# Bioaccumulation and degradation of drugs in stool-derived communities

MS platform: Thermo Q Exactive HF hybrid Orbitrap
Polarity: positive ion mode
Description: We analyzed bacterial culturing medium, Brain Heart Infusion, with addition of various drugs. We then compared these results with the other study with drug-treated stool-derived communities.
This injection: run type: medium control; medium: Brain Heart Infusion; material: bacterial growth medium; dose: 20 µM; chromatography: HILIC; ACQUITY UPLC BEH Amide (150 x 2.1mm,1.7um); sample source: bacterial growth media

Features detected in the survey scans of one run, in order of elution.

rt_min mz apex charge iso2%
3.00 477.7509 5.9e5 2 -
3.00 267.1566 5.9e5 - -
3.00 376.1463 5.7e5 - -
3.00 258.1745 5.2e5 - -
3.00 474.2558 4.8e5 - -
3.00 340.1982 4.7e5 - -
3.00 443.2613 4.6e5 - -
3.00 439.9241 4.4e5 - -
3.00 587.2928 4.1e5 - -
3.00 318.1772 4.1e5 - -
3.00 353.1753 3.8e5 - -
3.00 461.2723 3.6e5 - -
3.00 349.1359 3.4e5 - -
3.00 64.0337 3.4e5 - -
3.00 287.1482 3.3e5 - -
3.00 358.2089 3.3e5 - -
3.01 208.6528 3.6e6 2 -
3.01 347.1928 3.5e6 1 -
3.01 266.1788 2.6e6 2 -
3.01 319.1614 2.0e6 - -
3.01 251.1666 1.9e6 2 -
3.01 375.1988 1.7e6 - -
3.01 222.6558 1.6e6 - -
3.01 388.2920 1.5e6 1 -
3.01 662.8234 1.3e6 2 -
3.01 489.2668 1.2e6 1 -
3.01 473.2722 1.2e6 - -
3.01 523.7529 1.1e6 2 -
3.01 662.3177 8.9e5 - -
3.01 244.1716 6.4e5 - -
3.01 657.8296 6.1e5 - -
3.01 322.1544 5.9e5 - -
3.01 377.2151 5.7e5 - -
3.01 418.2294 5.3e5 - -
3.01 458.2383 4.9e5 - -
3.01 344.7215 4.1e5 - -
3.01 367.8684 3.5e5 - -
3.01 311.6871 3.4e5 - -
3.01 414.2593 3.3e5 - -
3.01 62.0395 3.2e5 - -
